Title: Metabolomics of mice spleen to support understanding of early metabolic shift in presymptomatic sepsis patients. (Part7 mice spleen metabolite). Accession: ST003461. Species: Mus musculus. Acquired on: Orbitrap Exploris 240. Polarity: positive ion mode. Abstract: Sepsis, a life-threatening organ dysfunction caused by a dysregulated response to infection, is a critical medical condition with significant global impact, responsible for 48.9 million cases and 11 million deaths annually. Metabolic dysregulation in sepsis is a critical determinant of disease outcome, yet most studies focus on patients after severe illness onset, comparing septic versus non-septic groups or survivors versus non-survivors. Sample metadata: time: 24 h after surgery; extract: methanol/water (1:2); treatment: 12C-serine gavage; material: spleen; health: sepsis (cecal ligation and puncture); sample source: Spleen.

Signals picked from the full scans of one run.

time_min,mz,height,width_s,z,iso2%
7.77,228.196,7.4e7,4,1,1
7.77,250.178,2.5e7,4,1,-
7.77,87.080,2.0e7,7,-,-
7.77,282.204,2.0e7,3,1,-
7.77,163.112,1.1e7,3,1,-
7.77,211.169,6.0e6,4,1,-
7.77,193.159,5.7e6,4,1,-
7.77,175.148,3.3e6,4,1,-
7.77,229.180,2.5e6,4,1,-
7.77,266.152,2.4e6,4,-,-
7.83,223.064,1.2e7,3,-,-
7.83,448.218,2.0e6,2,-,-
7.87,158.154,5.1e6,3,1,-
7.89,327.008,1.7e7,3,1,98
7.89,331.002,5.6e6,3,1,10
7.89,251.000,5.3e6,3,1,67
7.90,72.081,5.5e6,239,-,-
7.91,393.286,3.9e6,3,1,-
7.94,73.065,8.2e6,139,-,-
7.99,83.086,5.3e6,3,1,-
7.99,239.162,5.2e6,3,1,-
7.99,199.169,4.9e6,3,1,-
8.00,338.342,9.9e6,20,-,-
8.01,360.324,2.8e6,21,1,-
8.03,274.274,3.4e7,3,1,2
8.03,87.080,3.0e7,14,-,-
8.04,339.345,2.3e6,20,1,-
8.06,101.096,5.1e6,8,-,-
8.08,415.212,6.8e6,3,1,5
8.08,432.238,4.2e6,3,1,-
8.09,616.176,2.8e7,3,1,8
8.12,101.096,6.1e6,5,-,-
8.13,287.269,9.9e6,3,1,2
8.14,87.080,2.8e7,3,-,-
8.14,231.159,3.2e6,3,1,-
8.14,171.102,1.9e6,3,-,-
8.15,288.290,3.5e6,3,1,-
8.15,227.164,2.1e6,4,1,-
8.16,256.227,2.8e6,3,1,-
8.17,172.170,2.0e6,3,-,-
8.22,279.102,1.5e7,3,1,2
8.22,101.096,6.4e6,36,-,-
8.22,251.070,3.4e6,3,1,-
8.26,325.143,5.3e6,3,1,-
8.28,223.064,3.7e6,3,-,-
8.34,601.374,2.4e6,3,2,-
8.34,623.388,1.9e6,4,2,-
8.35,87.080,2.7e7,5,-,-
8.35,535.335,4.0e6,3,2,-
8.35,557.348,3.7e6,3,2,-
8.35,579.361,3.0e6,3,2,-
8.36,513.322,3.5e6,4,2,-
8.36,491.309,3.3e6,3,2,-
8.36,327.078,2.6e6,3,1,-
8.37,469.296,2.7e6,4,2,-
8.37,447.283,2.0e6,4,2,-
8.38,700.427,2.2e6,3,1,11
8.38,744.453,2.1e6,3,1,10
8.39,656.400,2.1e6,3,1,10
8.41,345.275,3.1e6,3,1,-
8.48,324.275,3.2e6,3,1,-
8.50,343.296,4.0e6,3,1,-
8.52,299.162,3.7e6,3,1,-
8.52,161.096,3.1e6,3,1,-
8.52,277.180,2.8e6,3,1,-
8.53,354.285,1.9e6,4,1,-
8.63,302.305,4.3e6,4,1,-
8.66,245.175,6.2e6,3,1,-
8.66,115.039,4.4e6,3,1,-
8.66,171.102,3.0e6,3,1,-
8.76,249.185,3.3e6,5,1,-
8.81,435.302,7.9e6,3,1,4
8.81,825.633,3.5e6,3,1,14
8.81,847.615,2.9e6,3,1,-
8.81,395.309,2.2e6,3,1,-
8.82,430.346,1.0e8,3,1,4
8.82,87.080,2.7e7,14,-,-
8.82,842.659,1.4e7,3,1,16
8.82,377.299,1.1e7,3,1,4
8.82,359.288,3.1e6,3,1,-
8.82,358.282,2.2e6,3,-,-
8.82,315.301,2.0e6,3,1,-
8.84,331.248,1.1e7,3,1,2
8.85,371.240,1.8e7,3,1,3
8.85,313.143,7.7e6,3,1,-
8.85,149.023,4.7e6,3,1,-
8.85,91.054,3.8e6,3,1,-
8.86,205.086,5.3e6,5,1,-
8.87,149.023,7.5e6,3,1,-
8.88,279.159,6.8e6,4,1,-
8.88,244.227,6.1e6,4,1,-
8.93,259.190,5.3e6,3,1,-
8.93,361.222,1.9e6,3,1,-
8.94,200.201,1.1e7,3,1,-
8.94,389.112,1.9e6,4,1,20
8.97,149.023,1.6e7,3,1,-
8.97,279.159,1.3e7,4,1,2
8.97,205.086,1.3e7,3,1,-
8.97,163.039,4.3e6,4,1,-
8.97,301.141,3.1e6,4,1,-
